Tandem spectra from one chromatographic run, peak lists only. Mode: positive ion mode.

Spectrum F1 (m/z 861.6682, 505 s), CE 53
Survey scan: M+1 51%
strong (>30%): 60.0811 104.1071 861.6702
weak (<5%): 86.0965

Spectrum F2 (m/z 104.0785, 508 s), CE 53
strong (>30%): 60.0811
medium (5-30%): 58.0655 59.0733

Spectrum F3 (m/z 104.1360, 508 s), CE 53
strong (>30%): 60.0811
medium (5-30%): 58.0655
weak (<5%): 59.0733

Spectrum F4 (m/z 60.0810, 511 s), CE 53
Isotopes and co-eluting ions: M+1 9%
strong (>30%): 60.0811
medium (5-30%): 60.0447

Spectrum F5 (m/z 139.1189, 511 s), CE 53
strong (>30%): 92.1104
weak (<5%): 139.1193

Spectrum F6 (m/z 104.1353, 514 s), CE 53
strong (>30%): 60.0811
medium (5-30%): 58.0655 59.0733

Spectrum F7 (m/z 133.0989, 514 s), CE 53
strong (>30%): 87.0998
medium (5-30%): 86.0965
weak (<5%): 92.0028 92.1103

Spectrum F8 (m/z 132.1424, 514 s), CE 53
strong (>30%): 86.0965

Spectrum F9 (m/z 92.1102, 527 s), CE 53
strong (>30%): 60.0569 61.0647 74.0868 92.1103
medium (5-30%): 52.0188 62.0727
weak (<5%): 56.0127 72.0713

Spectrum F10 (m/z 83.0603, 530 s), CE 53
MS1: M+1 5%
strong (>30%): 62.7910 83.0604

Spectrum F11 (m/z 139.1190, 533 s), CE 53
strong (>30%): 92.1103
medium (5-30%): 74.0868
weak (<5%): 56.0125 60.0569 61.0647 62.0724 139.1195

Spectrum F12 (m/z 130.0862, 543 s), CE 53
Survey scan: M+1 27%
strong (>30%): 70.0653 71.0129 84.0808 88.0394 130.0865
medium (5-30%): 57.0702 60.0561 71.0604 74.0965 84.0445 86.0059 86.0599 87.0045 92.0002 92.0060 95.0493 107.0638 112.0760 113.9640

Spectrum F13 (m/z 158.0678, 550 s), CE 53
strong (>30%): 60.0569 65.0134 111.0593 140.0449
medium (5-30%): 63.0176 77.0273 107.0657 158.0683
weak (<5%): 52.0180 77.9054 82.9933 92.0050 93.0356 113.0287

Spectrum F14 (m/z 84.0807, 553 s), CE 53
strong (>30%): 84.0810
medium (5-30%): 71.0568

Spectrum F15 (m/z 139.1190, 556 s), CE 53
strong (>30%): 92.1103
medium (5-30%): 74.0866
weak (<5%): 61.0648

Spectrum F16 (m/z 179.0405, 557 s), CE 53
strong (>30%): 58.9953 91.1070 92.0038 98.9008 121.0650 131.8857 136.0219

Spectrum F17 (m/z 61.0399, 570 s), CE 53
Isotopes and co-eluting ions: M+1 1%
strong (>30%): 61.0399
medium (5-30%): 56.2527

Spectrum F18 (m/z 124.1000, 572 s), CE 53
strong (>30%): 59.0680 77.0913
medium (5-30%): 61.0647
weak (<5%): 60.0570 62.0594 81.0528 124.1005

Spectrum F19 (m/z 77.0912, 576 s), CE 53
strong (>30%): 59.0680 61.0647 77.0913
medium (5-30%): 60.0569
weak (<5%): 57.0522 66.6598 68.1505 69.6042

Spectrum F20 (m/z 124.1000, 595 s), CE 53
strong (>30%): 59.0680 77.0913
medium (5-30%): 61.0646
weak (<5%): 81.0532 96.0526 119.9032 124.0992

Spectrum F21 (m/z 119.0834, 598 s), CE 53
strong (>30%): 58.0655 59.0688 60.0766
medium (5-30%): 59.0733 60.0703
weak (<5%): 73.0842 91.0543

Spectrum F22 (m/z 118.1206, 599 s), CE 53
strong (>30%): 58.0655 59.0733
weak (<5%): 72.0809

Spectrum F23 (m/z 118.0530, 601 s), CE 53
strong (>30%): 58.0655 59.0733
weak (<5%): 72.0810

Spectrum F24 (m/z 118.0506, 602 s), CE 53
strong (>30%): 58.0655 59.0733

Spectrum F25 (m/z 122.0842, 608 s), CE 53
strong (>30%): 75.0757
medium (5-30%): 122.0845

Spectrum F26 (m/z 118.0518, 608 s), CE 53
strong (>30%): 58.0655 59.0733
weak (<5%): 72.0809

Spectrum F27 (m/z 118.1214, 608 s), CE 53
strong (>30%): 58.0655 59.0733
weak (<5%): 72.0810

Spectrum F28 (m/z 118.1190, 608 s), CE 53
strong (>30%): 58.0655 59.0733
weak (<5%): 72.0809

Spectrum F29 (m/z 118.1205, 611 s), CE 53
strong (>30%): 58.0655 59.0733
medium (5-30%): 72.0809
weak (<5%): 55.0546

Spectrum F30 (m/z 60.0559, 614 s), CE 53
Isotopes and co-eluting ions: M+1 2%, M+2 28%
strong (>30%): 60.0560 60.0811

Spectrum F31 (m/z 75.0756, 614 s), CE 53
strong (>30%): 75.0757
weak (<5%): 57.4719 58.7723 63.6871 72.0022

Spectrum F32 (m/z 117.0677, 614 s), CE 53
strong (>30%): 71.0686
medium (5-30%): 70.0653
weak (<5%): 76.0394

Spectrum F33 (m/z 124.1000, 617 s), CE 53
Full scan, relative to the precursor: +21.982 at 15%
strong (>30%): 59.0680 77.0913
medium (5-30%): 61.0648
weak (<5%): 60.0570 62.0594 75.0757 124.1004

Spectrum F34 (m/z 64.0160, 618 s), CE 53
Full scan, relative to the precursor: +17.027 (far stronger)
strong (>30%): 53.1513 54.5077 56.1752 61.6250 64.0184

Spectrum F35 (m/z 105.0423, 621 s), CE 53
strong (>30%): 70.0370 88.0475
medium (5-30%): 59.0688 87.0442 87.0634
weak (<5%): 58.0653 60.0812 61.0844 64.0159 69.0337 69.0530

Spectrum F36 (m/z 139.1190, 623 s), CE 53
strong (>30%): 92.1103
medium (5-30%): 74.0868
weak (<5%): 61.0646 121.0400 139.1192

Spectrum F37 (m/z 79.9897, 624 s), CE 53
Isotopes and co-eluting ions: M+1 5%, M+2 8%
strong (>30%): 51.6712

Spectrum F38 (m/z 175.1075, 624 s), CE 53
strong (>30%): 72.0809 129.1023
medium (5-30%): 55.0546 86.0966 87.0998 88.1029 118.0864 128.1014 175.1081
weak (<5%): 92.0028 110.0779 155.8268 172.8459

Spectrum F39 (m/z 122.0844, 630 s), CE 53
strong (>30%): 75.0757
medium (5-30%): 122.0845
weak (<5%): 58.9953 105.0699

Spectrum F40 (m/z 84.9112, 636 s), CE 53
strong (>30%): 84.9114

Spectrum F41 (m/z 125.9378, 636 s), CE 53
strong (>30%): 84.9114

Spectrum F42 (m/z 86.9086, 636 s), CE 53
strong (>30%): 86.9088

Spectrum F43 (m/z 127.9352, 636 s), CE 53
strong (>30%): 86.9088
weak (<5%): 82.0652 84.0810 85.0842 87.0443

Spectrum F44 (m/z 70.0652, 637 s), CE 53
strong (>30%): 70.0653
weak (<5%): 70.2735

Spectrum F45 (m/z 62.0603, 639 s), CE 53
strong (>30%): 62.0603
weak (<5%): 57.0302

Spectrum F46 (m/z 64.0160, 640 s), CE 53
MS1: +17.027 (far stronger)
strong (>30%): 57.2096 64.0184

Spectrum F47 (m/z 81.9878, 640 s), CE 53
strong (>30%): 54.0343 55.0011 55.0375

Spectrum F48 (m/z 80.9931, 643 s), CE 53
strong (>30%): 53.9979 54.0342
weak (<5%): 53.0391

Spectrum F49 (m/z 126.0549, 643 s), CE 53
strong (>30%): 84.9114

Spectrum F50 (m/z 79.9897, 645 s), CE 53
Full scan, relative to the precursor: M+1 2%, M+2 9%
strong (>30%): 52.6139 55.2014 67.6922 78.2074

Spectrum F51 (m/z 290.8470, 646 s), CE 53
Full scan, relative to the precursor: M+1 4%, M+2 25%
strong (>30%): 122.9247
medium (5-30%): 206.8861

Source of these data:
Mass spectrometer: Thermo Q Exactive Orbitrap
Run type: pooled QC
Run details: sample source: Quality Control; material: Duodenum; chromatography: HILIC; Merck SeQuant ZIC-HILIC (150 x 2.1 mm, 5 µm)
Dataset: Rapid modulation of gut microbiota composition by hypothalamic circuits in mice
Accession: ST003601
